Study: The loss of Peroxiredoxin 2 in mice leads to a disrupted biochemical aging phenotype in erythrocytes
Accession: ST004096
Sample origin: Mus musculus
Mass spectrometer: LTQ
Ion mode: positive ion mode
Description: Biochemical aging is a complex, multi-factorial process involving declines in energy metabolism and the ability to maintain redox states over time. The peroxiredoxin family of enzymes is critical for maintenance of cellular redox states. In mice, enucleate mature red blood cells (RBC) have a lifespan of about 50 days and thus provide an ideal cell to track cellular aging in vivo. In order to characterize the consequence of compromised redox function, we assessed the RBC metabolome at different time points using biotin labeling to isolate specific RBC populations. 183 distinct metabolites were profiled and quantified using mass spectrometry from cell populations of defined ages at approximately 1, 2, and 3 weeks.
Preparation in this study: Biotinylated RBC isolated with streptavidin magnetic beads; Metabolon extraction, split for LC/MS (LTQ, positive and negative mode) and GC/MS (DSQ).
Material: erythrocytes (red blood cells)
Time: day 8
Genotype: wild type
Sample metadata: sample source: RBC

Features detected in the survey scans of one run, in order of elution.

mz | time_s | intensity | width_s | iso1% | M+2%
175.1 | 311 | 6.8e4 | 2 | - | -
693.6 | 311 | 3.2e4 | 3 | - | -
676.1 | 311 | 2.9e4 | 3 | - | -
644.6 | 311 | 1.9e4 | 3 | - | -
618.0 | 311 | 1.8e4 | 6 | - | -
529.4 | 311 | 1.3e4 | 3 | - | -
477.4 | 311 | 5.8e4 | 1 | - | -
472.3 | 311 | 4.9e4 | 3 | 31 | -
518.6 | 311 | 1.9e4 | 5 | - | -
566.1 | 311 | 1.7e4 | 4 | - | -
635.9 | 311 | 1.5e4 | 2 | - | -
813.7 | 311 | 9.4e3 | 2 | - | -
777.2 | 311 | 6.8e4 | 3 | - | -
339.2 | 311 | 6.7e4 | 3 | - | -
207.1 | 311 | 6.5e4 | 6 | - | -
288.1 | 311 | 6.2e4 | 2 | - | -
755.4 | 311 | 4.8e4 | 3 | - | -
716.4 | 311 | 4.1e4 | 2 | 38 | -
806.5 | 311 | 3.3e4 | 3 | - | -
608.0 | 311 | 3.3e4 | 2 | - | -
822.0 | 311 | 2.8e4 | 2 | - | -
724.2 | 311 | 2.6e4 | 3 | - | -
469.9 | 311 | 2.2e4 | 2 | - | -
486.3 | 311 | 2.0e4 | 6 | - | -
705.7 | 311 | 1.8e4 | 2 | - | -
570.5 | 311 | 1.8e4 | 3 | - | -
730.9 | 311 | 1.5e4 | 2 | - | -
797.3 | 311 | 1.2e4 | 3 | - | -
560.1 | 311 | 1.1e4 | 6 | - | -
342.1 | 312 | 7.9e4 | 2 | - | -
650.1 | 312 | 5.6e4 | 2 | - | -
363.2 | 312 | 4.8e4 | 2 | - | -
465.5 | 312 | 4.8e4 | 2 | - | -
756.6 | 312 | 3.9e4 | 2 | - | -
561.6 | 312 | 3.1e4 | 3 | - | -
721.4 | 312 | 2.7e4 | 7 | - | -
758.4 | 312 | 2.4e4 | 4 | - | -
722.5 | 312 | 2.4e4 | 3 | - | -
214.2 | 312 | 2.2e4 | 9 | - | -
554.8 | 312 | 2.0e4 | 2 | - | -
661.0 | 312 | 1.1e4 | 2 | - | -
779.8 | 312 | 7.6e4 | 2 | 42 | -
210.2 | 312 | 6.0e4 | 2 | - | -
823.5 | 312 | 5.5e4 | 3 | - | -
765.3 | 312 | 4.8e4 | 1 | 56 | -
456.4 | 312 | 4.5e4 | 3 | - | -
213.2 | 312 | 4.4e4 | 7 | - | -
489.3 | 312 | 4.3e4 | 2 | - | -
809.0 | 312 | 4.0e4 | 2 | - | -
457.9 | 312 | 4.0e4 | 2 | - | -
800.4 | 312 | 3.3e4 | 3 | 67 | -
425.0 | 312 | 3.3e4 | 4 | - | -
460.2 | 312 | 2.9e4 | 11 | - | -
726.1 | 312 | 2.9e4 | 3 | - | -
605.5 | 312 | 2.8e4 | 3 | - | -
496.1 | 312 | 2.4e4 | 4 | - | -
677.6 | 312 | 2.3e4 | 3 | - | -
664.2 | 312 | 2.1e4 | 3 | - | -
902.2 | 312 | 1.9e4 | 3 | - | -
487.6 | 312 | 1.9e4 | 3 | - | -
623.6 | 312 | 1.6e4 | 4 | - | -
883.0 | 312 | 1.1e4 | 3 | - | -
224.1 | 313 | 4.0e4 | 15 | - | -
679.5 | 313 | 3.3e4 | 2 | - | -
813.0 | 313 | 2.7e4 | 2 | - | -
466.3 | 313 | 2.5e4 | 5 | - | -
517.3 | 313 | 2.2e4 | 10 | - | -
882.5 | 313 | 1.6e4 | 4 | - | -
320.3 | 313 | 7.5e4 | 2 | - | -
129.1 | 313 | 5.4e4 | 47 | - | -
174.3 | 313 | 4.0e4 | 8 | - | -
412.1 | 313 | 3.6e4 | 1 | - | -
793.5 | 313 | 3.0e4 | 6 | - | -
773.4 | 313 | 2.8e4 | 2 | - | -
235.2 | 313 | 6.4e4 | 3 | - | -
806.8 | 313 | 4.6e4 | 3 | - | -
405.2 | 313 | 4.1e4 | 6 | - | -
827.5 | 313 | 2.8e4 | 2 | - | -
457.2 | 313 | 2.3e4 | 7 | - | -
610.3 | 313 | 2.1e4 | 4 | - | -
534.4 | 313 | 1.6e4 | 2 | - | -
545.2 | 313 | 1.0e4 | 4 | - | -
278.1 | 314 | 7.8e4 | 2 | - | -
792.1 | 314 | 4.5e4 | 4 | 52 | -
249.3 | 314 | 3.6e4 | 2 | - | -
459.3 | 314 | 2.4e4 | 8 | - | -
552.0 | 314 | 2.0e4 | 3 | - | -
710.0 | 314 | 1.9e4 | 2 | - | -
550.1 | 314 | 1.4e4 | 4 | - | -
655.1 | 314 | 1.2e4 | 3 | - | -
358.1 | 314 | 7.7e4 | 3 | - | -
298.3 | 314 | 6.1e4 | 3 | - | -
211.2 | 314 | 3.7e4 | 4 | - | -
239.2 | 314 | 3.2e4 | 14 | - | -
350.2 | 314 | 2.9e4 | 2 | - | -
546.2 | 314 | 2.6e4 | 4 | - | -
684.9 | 314 | 2.2e4 | 3 | - | -
221.1 | 314 | 2.2e4 | 2 | - | -
491.3 | 314 | 1.8e4 | 3 | - | -
483.2 | 314 | 1.7e4 | 4 | - | -
822.6 | 314 | 1.4e4 | 3 | - | -
265.2 | 315 | 6.0e4 | 2 | - | -
751.4 | 315 | 5.4e4 | 9 | - | -
363.2 | 315 | 5.3e4 | 2 | - | -
371.3 | 315 | 3.1e4 | 11 | - | -
306.2 | 315 | 1.9e4 | 5 | - | -
822.4 | 315 | 1.8e4 | 5 | - | -
476.2 | 315 | 1.6e4 | 4 | - | -
550.7 | 315 | 1.4e4 | 4 | - | -
137.2 | 315 | 1.3e4 | 4 | - | -
145.2 | 315 | 1.2e4 | 9 | - | -
433.5 | 315 | 7.8e4 | 8 | - | -
365.3 | 315 | 5.6e4 | 2 | - | -
829.2 | 315 | 4.9e4 | 8 | - | -
714.9 | 315 | 4.8e4 | 2 | - | -
782.5 | 315 | 4.8e4 | 2 | 67 | -
372.2 | 315 | 4.6e4 | 2 | - | -
310.2 | 315 | 4.4e4 | 2 | - | -
404.2 | 315 | 2.9e4 | 17 | - | -
805.2 | 315 | 2.8e4 | 3 | - | -
266.3 | 315 | 2.3e4 | 4 | - | -
765.5 | 315 | 2.1e4 | 2 | - | -
630.4 | 315 | 1.7e4 | 3 | - | -
510.6 | 315 | 1.5e4 | 3 | - | -
423.2 | 315 | 5.1e4 | 6 | - | -
217.2 | 315 | 4.6e4 | 13 | - | -
242.3 | 315 | 3.8e4 | 4 | - | -
863.1 | 315 | 3.5e4 | 4 | - | -
590.2 | 315 | 2.0e4 | 4 | - | -
568.3 | 315 | 1.8e4 | 4 | - | -
542.3 | 315 | 1.8e4 | 5 | - | -
731.8 | 315 | 1.7e4 | 2 | - | -
882.2 | 315 | 1.4e4 | 4 | - | -
255.3 | 316 | 5.9e4 | 2 | - | -
276.2 | 316 | 4.5e4 | 3 | - | -
737.6 | 316 | 2.8e4 | 2 | - | -
766.7 | 316 | 2.7e4 | 8 | - | -
623.2 | 316 | 2.5e4 | 4 | - | -
425.3 | 316 | 2.4e4 | 7 | - | -
824.2 | 316 | 2.1e4 | 3 | - | -
518.2 | 316 | 2.0e4 | 3 | - | -
530.2 | 316 | 2.0e4 | 3 | - | -
740.7 | 316 | 1.9e4 | 4 | - | -
467.0 | 316 | 1.8e4 | 2 | - | -
474.2 | 316 | 1.4e4 | 4 | - | -
844.5 | 316 | 1.3e4 | 4 | - | -
544.1 | 316 | 1.2e4 | 6 | - | -
115.1 | 316 | 9.7e3 | 3 | - | -
267.2 | 316 | 3.3e4 | 8 | - | -
874.8 | 316 | 2.9e4 | 3 | - | -
519.1 | 316 | 2.8e4 | 6 | - | -
786.8 | 316 | 2.1e4 | 4 | - | -
596.4 | 316 | 1.9e4 | 6 | - | -
562.6 | 316 | 1.8e4 | 2 | - | -
148.2 | 316 | 1.8e4 | 4 | - | -
818.4 | 316 | 1.7e4 | 3 | - | -
526.7 | 316 | 1.7e4 | 3 | - | -
192.1 | 316 | 1.6e4 | 3 | - | -
412.0 | 317 | 6.7e4 | 5 | - | -
746.0 | 317 | 6.4e4 | 2 | - | -
830.7 | 317 | 6.3e4 | 2 | - | -
477.2 | 317 | 5.0e4 | 7 | - | -
852.0 | 317 | 4.8e4 | 4 | - | -
703.3 | 317 | 4.4e4 | 5 | - | -
552.0 | 317 | 3.1e4 | 1 | - | -
754.4 | 317 | 3.0e4 | 7 | - | -
785.2 | 317 | 2.6e4 | 3 | - | -
725.5 | 317 | 2.5e4 | 4 | - | -
607.2 | 317 | 2.5e4 | 2 | - | -
789.6 | 317 | 2.3e4 | 4 | - | -
595.4 | 317 | 2.2e4 | 4 | - | -
577.3 | 317 | 2.2e4 | 6 | - | -
788.3 | 317 | 2.2e4 | 3 | - | -
828.6 | 317 | 2.2e4 | 4 | - | -
634.5 | 317 | 2.0e4 | 2 | - | -
839.4 | 317 | 1.8e4 | 3 | - | -
134.2 | 317 | 1.7e4 | 5 | - | -
692.3 | 317 | 1.6e4 | 4 | - | -
757.4 | 317 | 1.4e4 | 4 | - | -
909.4 | 317 | 1.3e4 | 4 | - | -
856.3 | 317 | 7.4e4 | 11 | 65 | -
227.2 | 317 | 5.6e4 | 5 | - | -
327.3 | 317 | 5.2e4 | 4 | - | -
746.5 | 317 | 5.0e4 | 3 | - | -
829.6 | 317 | 4.8e4 | 5 | 64 | -
408.2 | 317 | 4.1e4 | 6 | - | -
862.0 | 317 | 3.9e4 | 6 | - | -
745.3 | 317 | 3.9e4 | 4 | - | -
453.2 | 317 | 3.2e4 | 4 | - | -
866.6 | 317 | 2.2e4 | 7 | - | -
741.2 | 317 | 1.8e4 | 4 | - | -
521.3 | 317 | 1.8e4 | 4 | - | -
555.0 | 317 | 1.6e4 | 4 | - | -
707.1 | 317 | 1.2e4 | 4 | - | -
295.2 | 317 | 7.4e4 | 3 | - | -
296.1 | 317 | 6.7e4 | 2 | - | -
718.5 | 317 | 5.5e4 | 3 | - | -
617.7 | 317 | 3.2e4 | 2 | - | -
328.2 | 317 | 3.2e4 | 6 | - | -
270.2 | 317 | 3.1e4 | 13 | - | -
